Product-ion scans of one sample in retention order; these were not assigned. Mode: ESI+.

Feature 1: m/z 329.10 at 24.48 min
|Mass|Int.|
|:---|:---|
|329.48|33|
|329.19|71|
|311.11|30|
|255.10|54|
|253.38|24|
|253.06|100|
|251.08|77|
|197.05|35|
|177.11|30|
|175.00|68|

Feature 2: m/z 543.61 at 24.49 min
|Mass|Int.|
|:---|:---|
|525.29|54|
|511.19|50|
|507.19|71|
|455.12|61|
|383.24|100|
|323.28|50|
|253.00|56|
|251.07|56|
|237.19|50|
|213.15|47|

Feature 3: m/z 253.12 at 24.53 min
|Mass|Int.|
|:---|:---|
|177.38|11|
|177.03|82|
|176.07|38|
|175.33|13|
|174.96|100|
|99.74|12|
|99.37|99|

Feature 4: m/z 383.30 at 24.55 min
|Mass|Int.|
|:---|:---|
|325.59|12|
|325.20|100|
|307.82|29|
|266.19|5|
|265.82|53|
|251.46|10|
|251.07|83|
|192.24|5|
|191.82|39|
|180.94|28|

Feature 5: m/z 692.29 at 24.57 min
|Mass|Int.|
|:---|:---|
|617.31|70|
|484.20|81|
|469.20|55|
|427.11|73|
|403.08|60|
|395.07|86|
|387.23|60|
|385.08|100|
|311.17|98|
|211.07|47|

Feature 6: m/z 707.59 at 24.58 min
|Mass|Int.|
|:---|:---|
|385.18|52|
|345.10|100|
|340.04|56|
|323.08|55|
|313.22|57|
|311.20|70|
|309.20|71|
|294.97|67|
|283.17|52|
|209.95|58|

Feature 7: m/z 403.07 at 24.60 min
|Mass|Int.|
|:---|:---|
|385.59|13|
|385.18|100|
|367.27|19|
|329.21|57|
|272.11|13|
|271.16|15|
|255.11|35|
|211.24|18|
|197.00|58|
|182.99|12|

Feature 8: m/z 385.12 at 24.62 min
|Mass|Int.|
|:---|:---|
|383.07|20|
|311.07|36|
|297.58|12|
|297.20|100|
|294.44|5|
|294.07|46|
|212.95|25|
|208.95|29|
|195.33|9|
|194.95|75|

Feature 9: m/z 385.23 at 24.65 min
|Mass|Int.|
|:---|:---|
|367.19|100|
|339.43|18|
|339.11|79|
|323.19|40|
|283.07|63|
|279.07|55|
|235.07|56|
|225.57|45|
|177.23|30|
|133.32|25|

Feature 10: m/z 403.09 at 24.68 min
|Mass|Int.|
|:---|:---|
|403.22|18|
|385.19|58|
|367.17|22|
|329.17|71|
|295.09|21|
|279.16|19|
|271.11|21|
|255.11|100|
|183.16|21|
|123.28|20|

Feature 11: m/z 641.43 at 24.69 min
|Mass|Int.|
|:---|:---|
|623.27|86|
|607.20|59|
|606.13|47|
|567.33|100|
|509.33|49|
|497.30|51|
|366.08|72|
|359.23|73|
|345.20|82|
|286.13|55|

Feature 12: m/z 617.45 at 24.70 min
|Mass|Int.|
|:---|:---|
|599.31|57|
|547.29|64|
|543.29|99|
|397.23|68|
|395.22|64|
|339.25|58|
|311.11|100|
|295.20|57|
|266.98|64|
|254.95|56|

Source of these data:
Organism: Heteropterys umbellata
Acquired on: Amazon SL (Bruker Daltonics amaZon series)
Material: leaves
Method: LC-MS/MS positive ESI, C18, ion trap
Extract: ethanol-water (4:1)
Setting: Minas Gerais, Brazil
Project: Heteropterys umbellata (Malpighiaceae) plant extracts
Repository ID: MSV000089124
